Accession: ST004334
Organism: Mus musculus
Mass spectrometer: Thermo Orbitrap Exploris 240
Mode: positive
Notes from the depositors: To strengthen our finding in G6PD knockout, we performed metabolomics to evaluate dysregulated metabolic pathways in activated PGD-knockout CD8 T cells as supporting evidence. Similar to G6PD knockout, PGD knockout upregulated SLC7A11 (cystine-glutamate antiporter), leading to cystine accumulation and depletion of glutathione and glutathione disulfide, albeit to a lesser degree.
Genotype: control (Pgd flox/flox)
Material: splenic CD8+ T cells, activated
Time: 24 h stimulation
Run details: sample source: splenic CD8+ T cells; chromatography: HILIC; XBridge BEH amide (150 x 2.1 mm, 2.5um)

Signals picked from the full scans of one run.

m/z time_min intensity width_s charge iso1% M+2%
231.111 13.45 5.6e4 18 - - -
422.036 13.45 5.2e4 10 - - -
275.117 13.45 4.9e4 15 - - -
198.085 13.45 4.7e4 10 - - -
186.008 13.45 4.5e4 23 - - -
372.226 13.45 4.2e4 6 - - -
455.090 13.45 3.9e4 6 - - -
264.979 13.45 3.8e4 14 - - -
315.080 13.47 5.5e5 6 1 10 -
157.084 13.47 5.0e5 12 1 5 -
356.076 13.47 4.1e5 6 - - -
178.008 13.47 1.9e5 14 - - -
144.065 13.47 1.2e5 7 - - -
304.124 13.47 5.9e4 15 - - -
365.105 13.47 4.7e4 15 - - -
304.162 13.47 4.5e4 9 - - -
177.024 13.47 4.1e4 11 - - -
337.041 13.47 3.6e4 8 - - -
175.108 13.50 5.9e5 8 1 4 -
170.092 13.50 2.6e5 16 1 6 -
160.138 13.50 4.8e4 6 - - -
631.149 13.52 1.3e5 7 - - -
326.185 13.52 5.3e4 20 - - -
612.128 13.52 3.9e4 8 - - -
686.098 13.55 2.6e5 7 1 27 11
276.066 13.55 1.3e5 8 - - -
405.209 13.55 1.1e5 7 - - -
256.142 13.55 8.1e4 8 - - -
416.225 13.55 7.2e4 7 - - -
286.113 13.55 6.2e4 13 - - -
484.116 13.55 4.1e4 7 - - -
708.080 13.55 3.6e4 7 - - -
340.081 13.58 5.7e5 8 1 10 3
335.074 13.58 2.0e5 7 - - -
223.045 13.58 1.2e5 14 - - -
362.063 13.58 9.5e4 8 - - -
249.071 13.58 8.0e4 8 - - -
219.104 13.58 6.5e4 17 - - -
450.018 13.58 6.4e4 10 1 25 -
168.989 13.58 5.8e4 15 - - -
241.129 13.58 5.7e4 7 - - -
174.160 13.58 4.7e4 14 - - -
277.103 13.58 4.3e4 10 - - -
128.953 13.58 3.7e4 10 - - -
157.083 13.61 5.4e5 6 - - -
276.192 13.61 3.0e5 6 - - -
122.081 13.61 2.2e5 17 - - -
361.079 13.61 1.5e5 6 - - -
229.096 13.61 1.4e5 20 - - -
263.013 13.61 7.8e4 6 - - -
339.097 13.61 7.2e4 13 - - -
241.031 13.63 6.4e5 25 - - -
361.183 13.63 6.2e5 8 1 12 -
203.053 13.63 5.6e5 6 - - -
283.019 13.63 7.1e4 6 - - -
195.126 13.63 6.3e4 6 - - -
258.144 13.63 4.3e4 8 - - -
156.076 13.63 4.1e4 8 - - -
401.214 13.63 3.6e4 12 - - -
447.067 13.66 2.6e5 7 1 20 16
145.049 13.66 1.0e5 6 - - -
215.016 13.66 1.0e5 6 - - -
324.059 13.66 8.5e4 6 - - -
405.009 13.66 8.3e4 8 - - -
198.095 13.66 3.4e4 11 - - -
218.125 13.68 4.4e5 7 - - -
187.000 13.68 3.4e5 13 - - -
273.037 13.68 1.9e5 8 1 11 -
293.098 13.68 1.3e5 5 - - -
309.129 13.68 1.2e5 19 - - -
291.118 13.68 4.6e4 8 - - -
195.118 13.68 4.2e4 31 - - -
529.973 13.71 4.3e5 8 1 32 8
327.596 13.71 2.0e5 5 2 25 -
308.091 13.71 1.1e5 12 - - -
181.028 13.71 1.1e5 11 - - -
422.036 13.71 8.5e4 8 1 24 -
207.998 13.71 8.2e4 11 - - -
487.006 13.71 7.8e4 8 - - -
582.987 13.71 6.8e4 8 - - -
200.068 13.71 5.7e4 7 - - -
654.186 13.71 5.4e4 5 - - -
490.007 13.71 3.8e4 9 - - -
291.047 13.71 3.4e4 7 - - -
605.980 13.73 5.9e5 8 1 22 11
243.026 13.73 4.5e5 12 1 6 20
196.126 13.73 4.4e5 61 - - -
140.002 13.73 4.3e5 11 - - -
744.083 13.73 4.0e5 7 1 28 9
529.985 13.73 3.9e5 9 1 19 10
673.070 13.73 2.4e5 7 - - -
200.023 13.73 2.2e5 11 - - -
546.999 13.73 1.7e5 7 1 34 -
627.949 13.73 1.6e5 7 1 36 -
580.992 13.73 1.6e5 8 - - -
337.142 13.73 1.1e5 23 - - -
589.009 13.73 1.0e5 7 1 35 -
488.009 13.73 9.5e4 9 - - -
693.012 13.73 8.5e4 5 - - -
259.021 13.73 8.4e4 8 - - -
